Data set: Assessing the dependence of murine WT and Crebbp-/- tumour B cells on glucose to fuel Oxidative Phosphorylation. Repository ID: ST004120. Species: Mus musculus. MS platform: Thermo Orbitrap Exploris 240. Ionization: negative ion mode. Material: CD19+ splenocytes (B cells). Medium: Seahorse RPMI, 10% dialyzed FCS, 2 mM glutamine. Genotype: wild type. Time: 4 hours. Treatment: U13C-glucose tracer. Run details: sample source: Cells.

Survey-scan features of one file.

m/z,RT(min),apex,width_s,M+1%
181.062,1.58,1.4e5,5,-
156.067,1.58,1.4e5,6,-
312.145,1.58,1.2e5,5,-
271.119,1.58,1.1e5,8,-
225.077,1.58,1.0e5,11,-
173.082,1.58,9.1e4,11,-
197.082,1.58,8.4e4,9,-
113.061,1.58,7.8e4,17,-
231.088,1.58,7.3e4,8,-
501.665,1.58,6.5e4,4,-
141.056,1.58,6.2e4,12,-
203.093,1.58,5.6e4,6,-
394.170,1.60,7.0e5,8,-
389.154,1.60,4.3e5,4,-
311.114,1.60,3.6e5,6,15
205.064,1.60,3.4e5,10,-
171.066,1.60,3.0e5,15,-
244.119,1.60,2.8e5,9,16
187.061,1.60,2.7e5,12,-
215.092,1.60,2.2e5,14,-
71.014,1.60,2.1e5,36,-
188.093,1.60,1.4e5,8,-
183.091,1.60,1.4e5,7,-
239.040,1.60,1.1e5,10,-
240.124,1.60,1.0e5,5,-
605.258,1.60,1.0e5,11,-
183.048,1.60,9.8e4,6,-
79.957,1.60,8.5e4,18,-
164.035,1.60,8.3e4,25,-
522.201,1.60,6.8e4,6,-
299.114,1.60,6.7e4,5,-
172.993,1.60,5.4e4,17,-
183.087,1.61,5.3e5,5,14
87.045,1.61,4.0e5,9,-
140.072,1.61,3.3e5,17,-
201.077,1.61,2.5e5,13,-
372.126,1.61,1.9e5,12,-
173.046,1.61,1.9e5,13,-
282.098,1.61,1.6e5,5,-
353.188,1.61,1.0e5,5,-
257.103,1.61,7.3e4,7,-
87.020,1.61,5.4e4,22,-
217.072,1.61,4.8e4,11,-
170.046,1.61,4.1e4,19,-
157.051,1.63,2.2e5,30,-
215.056,1.63,2.2e5,15,-
207.066,1.63,1.5e5,11,-
527.406,1.63,1.2e5,19,-
189.077,1.63,1.1e5,15,-
174.077,1.63,7.6e4,11,-
402.193,1.63,6.5e4,5,-
268.060,1.63,4.2e4,18,-
184.062,1.64,3.6e5,17,10
161.046,1.64,2.4e5,29,-
88.040,1.64,8.8e4,41,-
82.961,1.64,7.4e4,18,-
394.108,1.64,7.2e4,8,-
130.087,1.64,5.6e4,10,-
184.109,1.64,5.0e4,20,-
127.015,1.64,4.6e4,14,-
74.025,1.66,1.5e5,10,-
266.038,1.66,1.2e5,17,-
119.035,1.66,1.1e5,17,-
97.030,1.66,7.3e4,22,-
642.092,1.66,6.5e4,28,-
111.020,1.66,6.1e4,23,-
127.051,1.66,4.4e4,26,-
133.051,1.68,1.2e5,19,-
100.986,1.68,1.1e5,274,-
147.030,1.68,1.0e5,17,-
399.124,1.68,7.2e4,17,-
94.993,1.68,6.7e4,13,-
103.040,1.68,3.5e4,17,-
73.030,1.69,5.4e5,40,-
102.056,1.71,2.3e5,27,-
191.035,1.71,6.9e4,23,-
122.968,1.71,5.8e4,42,-
358.142,1.71,4.9e4,15,-
90.971,1.72,2.8e5,20,-
118.051,1.72,1.4e5,17,-
380.186,1.72,8.6e4,13,-
209.091,1.72,6.1e4,13,-
140.035,1.72,4.1e4,25,-
377.142,1.74,6.5e5,41,14
168.050,1.74,4.3e5,24,-
308.057,1.74,1.5e5,15,-
632.256,1.74,1.3e5,29,-
79.957,1.74,1.1e5,16,-
147.045,1.74,3.8e4,14,-
91.030,1.74,3.7e4,7,-
262.145,1.74,3.5e4,18,-
226.036,1.74,3.4e4,8,-
89.024,1.75,3.3e5,14,-
250.037,1.75,2.1e5,47,-
240.022,1.75,1.1e5,19,-
116.035,1.75,4.7e4,21,-
183.102,1.75,3.7e4,7,-
654.238,1.75,3.7e4,24,-
126.056,1.75,3.5e4,48,-
273.076,1.75,3.3e4,13,-
206.047,1.77,5.4e5,44,-
116.929,1.77,1.8e5,5,-
194.906,1.77,9.3e4,6,-
167.054,1.77,8.0e4,23,-
395.090,1.77,6.5e4,33,-
284.049,1.77,4.5e4,13,-
286.014,1.77,3.9e4,11,-
160.062,1.77,3.7e4,14,-
355.098,1.78,3.1e5,34,-
172.958,1.78,2.2e5,22,-
93.001,1.78,1.1e5,30,-
178.051,1.78,7.2e4,8,-
527.133,1.78,5.8e4,20,-
433.100,1.78,5.4e4,16,-
222.915,1.78,4.7e4,21,-
98.025,1.80,4.0e5,22,-
272.019,1.80,1.3e5,18,-
305.994,1.80,1.2e5,17,-
156.943,1.80,7.8e4,17,-
343.063,1.80,4.4e4,23,-
217.066,1.80,3.6e4,51,-
118.041,1.80,3.5e4,11,-
162.960,1.81,4.5e4,34,-
610.212,1.81,3.4e4,14,-
633.259,1.81,3.3e4,25,-
421.168,1.83,1.4e5,37,-
93.019,1.83,4.9e4,9,-
356.101,1.83,3.6e4,31,-
228.932,1.83,3.5e4,10,-
290.029,1.84,1.2e5,42,-
505.151,1.84,5.2e4,22,-
124.040,1.84,4.9e4,59,-
377.983,1.84,3.6e4,22,-
371.966,1.84,3.4e4,17,-
75.008,1.86,2.2e5,5,-
75.015,1.86,3.8e4,31,-
223.075,1.87,4.1e4,15,-
627.240,1.87,3.6e4,18,-
93.035,1.89,3.5e5,20,8
185.112,1.89,4.9e4,56,-
295.228,1.89,4.0e4,6,-
298.247,1.89,3.5e4,31,-
279.233,1.89,3.4e4,21,-
556.326,1.91,3.6e5,5,31
584.357,1.91,3.0e5,5,-
811.532,1.91,4.1e4,23,-
92.025,1.91,4.0e4,23,-
141.029,1.91,3.6e4,15,-
763.511,1.91,3.4e4,9,-
165.058,1.92,1.1e5,6,-
255.242,1.92,6.0e4,9,-
283.274,1.92,5.0e4,9,-
151.040,1.92,3.9e4,18,-
89.043,1.95,5.8e5,7,-
71.014,1.95,1.6e5,12,-
312.011,1.95,1.2e5,41,-
166.059,1.95,4.7e4,17,-
74.025,1.97,1.3e5,26,-
93.035,1.98,3.2e5,8,-
357.047,1.98,1.9e5,27,13
92.022,1.98,9.6e4,28,-
149.001,1.98,5.7e4,21,-
75.000,2.00,8.1e4,3,-
104.987,2.00,4.5e4,22,-
448.179,2.00,3.3e4,28,-
165.058,2.01,1.3e5,8,-
439.116,2.01,3.3e4,22,-
228.932,2.03,4.2e4,16,-
220.062,2.06,1.3e5,26,-
154.947,2.06,5.8e4,17,-
93.019,2.06,5.7e4,21,-
485.069,2.06,4.0e4,28,-
461.062,2.06,3.3e4,11,-
172.993,2.06,3.3e4,10,-
115.004,2.07,4.0e5,4,-
787.532,2.07,5.1e4,28,-
207.050,2.07,4.1e4,40,-
254.221,2.07,3.9e4,30,-
90.042,2.07,3.8e4,43,-
165.021,2.09,1.2e5,12,-
188.939,2.09,4.0e4,39,-
79.957,2.10,7.0e4,18,-
836.543,2.10,3.4e4,26,-
200.119,2.12,6.5e5,17,-
123.056,2.14,4.3e4,20,-
166.066,2.14,3.7e4,58,-
115.004,2.15,4.2e5,8,-
320.896,2.15,3.8e4,29,-
239.023,2.15,3.7e4,31,-
73.030,2.17,4.0e5,6,-
75.010,2.17,3.4e5,7,-
94.066,2.17,3.0e5,17,-
108.996,2.17,2.5e5,18,-
298.914,2.17,6.6e4,24,-
179.056,2.17,4.9e4,42,-
168.082,2.17,4.8e4,31,-
336.898,2.20,5.9e4,34,-
205.160,2.21,2.2e5,9,-
165.058,2.21,1.3e5,24,-
392.031,2.23,7.2e4,35,-
